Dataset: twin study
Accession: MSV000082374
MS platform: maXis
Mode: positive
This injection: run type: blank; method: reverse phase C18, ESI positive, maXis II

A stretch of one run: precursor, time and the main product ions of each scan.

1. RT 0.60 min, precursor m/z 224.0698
# > 50 %
224.0720
# 15–50 %
124.0827 / 167.0729 / 177.0582 / 179.0684 / 180.0810 / 196.0764 / 197.0800
# 4–15 %
84.9574 / 105.0345 / 121.1014 / 132.9692 / 141.9529 / 150.0440 / 165.0494 / 166.0645 / 178.0614 / 181.0875 / 195.0613 / 208.1698

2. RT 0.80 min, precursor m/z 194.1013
# > 50 %
162.0927 / 171.0986
# 15–50 %
153.0883 / 172.0963 / 185.0994 / 194.1018
# 4–15 %
84.0801 / 107.0866 / 112.0856 / 130.0880 / 136.0942 / 139.1012 / 140.0818 / 163.0901 / 167.0569
# ≤ 4 %
77.0723 / 86.0976 / 96.9906 / 103.0083 / 112.0512 / 120.0932 / 121.1047 / 124.0947 / 125.1054 / 132.0639 / 135.0782 / 148.0948 / 150.9276 / 151.0601 / 154.0666 / 161.8661 / 166.0361 / 169.1373 / 171.0344 / 184.0662 / 188.1002

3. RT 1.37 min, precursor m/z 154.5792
# > 50 %
97.9922 / 136.0073 / 146.0809 / 151.0201
# 15–50 %
90.9477 / 103.0279 / 127.1241 / 143.0599

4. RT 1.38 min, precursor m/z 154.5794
# > 50 %
146.0758
# 15–50 %
103.0305 / 117.0593 / 147.0737 / 151.0162
# 4–15 %
86.0976 / 93.0214 / 98.0976 / 104.0283 / 112.0319 / 121.0332 / 127.0430 / 132.0308 / 132.0555 / 136.0394 / 138.0959 / 140.0070 / 145.9326 / 148.1908 / 149.0079

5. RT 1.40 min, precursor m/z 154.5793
# > 50 %
146.0749
# 15–50 %
98.0962
# 4–15 %
85.0406 / 86.0973 / 103.0318 / 111.0816 / 111.9840 / 113.9391 / 132.0405 / 133.0420 / 134.0612 / 143.0624 / 145.1219 / 147.0754

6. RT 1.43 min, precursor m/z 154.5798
# > 50 %
146.0770
# 15–50 %
147.0744
# 4–15 %
90.9479 / 132.0428 / 143.9191 / 145.0707 / 151.0137 / 151.0484

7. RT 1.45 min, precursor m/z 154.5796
# > 50 %
98.0963 / 146.0785
# 15–50 %
97.0632 / 112.1010 / 117.0454 / 126.9583 / 146.1877 / 151.0235

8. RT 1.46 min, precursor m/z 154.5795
# > 50 %
146.0764
# 15–50 %
85.0418 / 134.0662

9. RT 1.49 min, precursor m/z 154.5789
# > 50 %
125.0771 / 127.0779 / 133.9691 / 142.0605 / 146.0679 / 150.9664
# 15–50 %
127.0389 / 129.9956

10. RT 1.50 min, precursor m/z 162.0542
# > 50 %
162.0562
# 15–50 %
144.0437
# 4–15 %
106.9874 / 107.0518 / 116.0426 / 117.0535 / 125.0273 / 129.0788 / 134.0590 / 141.0137 / 147.0710

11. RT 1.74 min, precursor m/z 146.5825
# > 50 %
103.0222 / 134.0363
# 15–50 %
103.9972 / 124.0452 / 128.0577 / 139.0334 / 144.0703

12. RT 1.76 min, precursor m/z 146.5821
# > 50 %
96.0207 / 98.0260 / 117.0587 / 133.0686 / 134.0750
# 15–50 %
86.0888 / 103.0293 / 118.0611 / 132.0639 / 137.0586 / 138.0097 / 144.0680

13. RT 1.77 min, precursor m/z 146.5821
# > 50 %
85.0420 / 88.0244 / 96.9828 / 112.0371 / 133.0660 / 144.0783
# 15–50 %
115.0775 / 116.9703 / 124.9901 / 125.0380 / 127.0422 / 142.0703 / 145.0687

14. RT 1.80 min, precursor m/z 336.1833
# > 50 %
247.0995 / 336.1838
# 15–50 %
102.0917 / 158.1520 / 179.0375 / 191.0366 / 249.0979
# 4–15 %
90.0910 / 159.1613 / 178.0225 / 180.0390 / 193.0306 / 248.0988 / 250.0997
# ≤ 4 %
103.0929 / 140.0078 / 140.1436 / 156.0742 / 164.0321 / 181.0336 / 192.0442 / 205.0544 / 240.0498 / 263.0675

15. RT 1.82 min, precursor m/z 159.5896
# > 50 %
91.0547 / 112.0062 / 112.1119 / 132.0671
# 15–50 %
76.9301 / 97.9878 / 116.0512 / 144.0655

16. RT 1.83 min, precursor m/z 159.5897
# > 50 %
91.0532 / 109.9921 / 112.0976 / 112.1124 / 126.1285 / 145.0911

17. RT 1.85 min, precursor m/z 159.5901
# > 50 %
86.0931 / 98.0677 / 112.1233 / 127.9991 / 144.0863 / 153.0107

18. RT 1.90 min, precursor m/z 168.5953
# > 50 %
112.1113 / 160.0911
# 15–50 %
114.1245 / 144.0676 / 147.0809 / 160.0389 / 161.0894
# 4–15 %
85.0245 / 103.0307 / 116.0461 / 117.0566 / 126.1284 / 133.0433 / 146.0713 / 151.0234 / 153.0174 / 163.0110

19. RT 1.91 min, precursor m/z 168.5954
# > 50 %
160.0921
# 15–50 %
98.0971 / 112.1118 / 161.0901
# 4–15 %
86.0989 / 87.0245 / 114.1294 / 132.0449 / 138.0025 / 143.0672 / 144.0679 / 146.0780 / 147.0790 / 151.0235 / 159.8800 / 163.0082

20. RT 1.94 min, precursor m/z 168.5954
# > 50 %
160.0924
# 15–50 %
112.1098 / 114.1249 / 146.0755
# 4–15 %
85.0371 / 85.0872 / 98.0942 / 103.0253 / 128.0444 / 130.1038 / 138.1285 / 141.1492 / 142.0555 / 144.0667 / 155.0589 / 156.0695 / 159.9737 / 160.1305 / 161.0860 / 163.0176

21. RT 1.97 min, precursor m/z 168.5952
# > 50 %
160.0927
# 15–50 %
112.1092 / 113.1154 / 114.1252 / 132.0454 / 143.0620 / 147.0706 / 151.0190 / 160.1660 / 161.0919
# 4–15 %
98.0986 / 128.0555 / 136.0081 / 144.0782 / 144.9872 / 146.0759 / 147.0007 / 158.0257 / 160.0362 / 163.0205 / 164.0190

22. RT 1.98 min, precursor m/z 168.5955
# > 50 %
160.0898
# 15–50 %
112.1108 / 114.1288 / 145.0677 / 151.0201
# 4–15 %
86.0902 / 89.0583 / 103.0327 / 113.1161 / 116.0469 / 117.0605 / 130.1211 / 136.0061 / 143.0628 / 153.0077 / 155.0600 / 155.0792 / 156.0416 / 161.0886 / 164.0033 / 165.0214 / 165.9386 / 167.0123

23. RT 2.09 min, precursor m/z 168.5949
# > 50 %
160.0922
# 15–50 %
144.0641 / 160.0313
# 4–15 %
85.0874 / 98.0949 / 99.0993 / 100.0425 / 102.9773 / 112.1134 / 113.1126 / 114.1293 / 132.0481 / 135.9940 / 146.0708 / 147.0848 / 151.0170 / 158.9510 / 161.1212 / 162.0122 / 163.0238 / 165.0478

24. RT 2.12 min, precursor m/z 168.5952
# > 50 %
160.0945
# 15–50 %
112.1160 / 113.0388 / 114.1248 / 143.0572 / 146.0600 / 153.0118 / 161.0919 / 167.0135
# 4–15 %
99.9454 / 140.1449 / 146.0794 / 147.0574 / 151.0184 / 161.8166 / 164.0276

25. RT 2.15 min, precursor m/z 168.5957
# > 50 %
160.0910
# 15–50 %
82.0612 / 83.0827 / 94.0474 / 98.0888 / 109.0634 / 112.1089 / 143.0662 / 146.0632 / 147.0818 / 150.9935 / 151.0784 / 161.0883 / 166.0862 / 167.0091
# 4–15 %
103.0906 / 161.8651

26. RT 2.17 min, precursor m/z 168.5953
# > 50 %
150.1558 / 160.0395 / 160.0896
# 15–50 %
85.0405 / 94.0458 / 105.0262 / 112.1154 / 114.1281 / 115.1288 / 129.0529 / 131.0361 / 143.0555 / 146.0856 / 147.0738 / 154.0593

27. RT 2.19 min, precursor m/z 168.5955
# > 50 %
85.1183 / 98.0997 / 146.0330 / 160.0952 / 163.0200
# 15–50 %
86.0955 / 107.0460 / 112.1120 / 114.1254 / 127.0487 / 129.0163 / 141.0374 / 151.0165 / 161.0932

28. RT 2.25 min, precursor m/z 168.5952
# > 50 %
85.0411 / 112.1118 / 128.0344 / 146.0610 / 160.0924 / 162.0110
# 15–50 %
89.0626 / 98.0971 / 127.0372 / 132.0447 / 163.0174

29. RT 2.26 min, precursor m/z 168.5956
# > 50 %
103.0298 / 112.1154 / 114.1288 / 144.0665 / 145.0583 / 160.0915
# 15–50 %
84.9598 / 95.0853 / 109.0622 / 115.0499 / 120.9810 / 139.9718 / 146.0756 / 154.0187 / 156.0691

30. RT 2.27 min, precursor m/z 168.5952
# > 50 %
144.0715 / 160.0935
# 15–50 %
94.0639 / 126.9925 / 136.1098 / 140.0746 / 143.0651 / 149.0099 / 157.0734 / 161.0450 / 164.0045

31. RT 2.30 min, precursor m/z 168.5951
# > 50 %
153.0246 / 155.0565 / 160.0850 / 161.0914
# 15–50 %
94.0639 / 112.1125 / 118.0667 / 122.0599 / 127.1265 / 128.0456 / 143.0703

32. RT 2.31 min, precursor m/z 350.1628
# > 50 %
179.0365 / 247.1006 / 350.1634
# 15–50 %
249.0961
# 4–15 %
116.0701 / 128.1453 / 144.0671 / 172.1321 / 180.0398 / 181.0355 / 191.0377 / 193.0349 / 205.0530 / 248.1017 / 292.1534
# ≤ 4 %
98.0954 / 100.1103 / 104.0720 / 114.1325 / 126.1285 / 128.0466 / 143.0618 / 156.0678 / 164.0298 / 166.0209 / 176.0596 / 178.0273 / 182.0409 / 195.0069 / 207.0479 / 219.0665 / 250.1037 / 294.1559 / 305.8433 / 306.1685

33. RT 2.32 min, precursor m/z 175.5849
# > 50 %
153.0839
# 4–15 %
98.0966 / 139.0686 / 154.0815
# ≤ 4 %
103.0285 / 144.0675

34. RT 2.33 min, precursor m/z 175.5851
# > 50 %
153.0840
# 15–50 %
98.0954 / 154.0837
# 4–15 %
103.0311 / 139.0685
# ≤ 4 %
85.0436 / 99.1003 / 112.0333 / 123.0464 / 162.0101

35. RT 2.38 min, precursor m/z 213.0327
# > 50 %
213.0313
# 15–50 %
104.0493 / 149.0695 / 150.0517 / 170.0878 / 205.7588
# 4–15 %
105.0458 / 106.0275 / 110.0678 / 128.0665 / 130.0228 / 132.0528 / 143.9985 / 149.9344 / 151.1599 / 182.0595 / 183.1247 / 184.0878 / 191.9586 / 194.9958 / 195.1197 / 202.1301 / 209.1083

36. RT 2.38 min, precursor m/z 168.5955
# > 50 %
89.0801 / 112.1185 / 152.0636 / 160.0890 / 161.0933
# 15–50 %
143.0580 / 144.9805 / 151.0161

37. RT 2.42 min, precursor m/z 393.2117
# > 50 %
393.2063
# 4–15 %
88.0385 / 104.0514 / 105.0344 / 136.0715 / 149.0695 / 155.0851 / 163.0779 / 167.0630 / 169.1226 / 176.0587 / 212.1748 / 214.1516 / 220.0952 / 225.1169 / 225.1703 / 226.1053 / 229.1621 / 237.1345 / 244.0972 / 244.1330 / 282.0560 / 287.1910 / 301.1664 / 306.1853 / 309.1312 / 313.1968 / 341.2640 / 346.1730 / 347.2096 / 353.0290 / 360.2173 / 372.1612 / 377.1834 / 388.1869 / 391.1831

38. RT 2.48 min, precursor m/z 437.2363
# > 50 %
437.2368
# 4–15 %
84.0801 / 113.0238 / 120.0770 / 136.0791 / 137.0656 / 167.0721 / 171.1185 / 174.0890 / 178.0654 / 183.1532 / 192.1039 / 211.0384 / 227.1428 / 227.1682 / 232.1084 / 234.0083 / 236.0182 / 245.1293 / 252.1059 / 253.1765 / 254.0685 / 288.1231 / 334.1672 / 358.1055 / 368.1482 / 398.2710
# ≤ 4 %
115.0887 / 219.1535 / 224.0418 / 232.0466 / 278.1278 / 279.0768 / 279.1547 / 295.0959 / 306.1647

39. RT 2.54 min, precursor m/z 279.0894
# > 50 %
179.0368 / 279.0892
# 15–50 %
181.0350
# 4–15 %
144.0663 / 180.0373
# ≤ 4 %
117.0566 / 143.0577 / 147.0409 / 162.0154 / 182.0268 / 261.0779

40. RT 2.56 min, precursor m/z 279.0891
# > 50 %
179.0345 / 279.0893
# 15–50 %
181.0363
# 4–15 %
86.0985 / 124.0714 / 125.0550 / 138.0086 / 143.0667 / 144.0387 / 158.0900 / 160.0537 / 163.9774 / 167.9875 / 180.0268 / 230.9562 / 236.0580 / 236.1266 / 246.0966 / 250.0456 / 269.1229
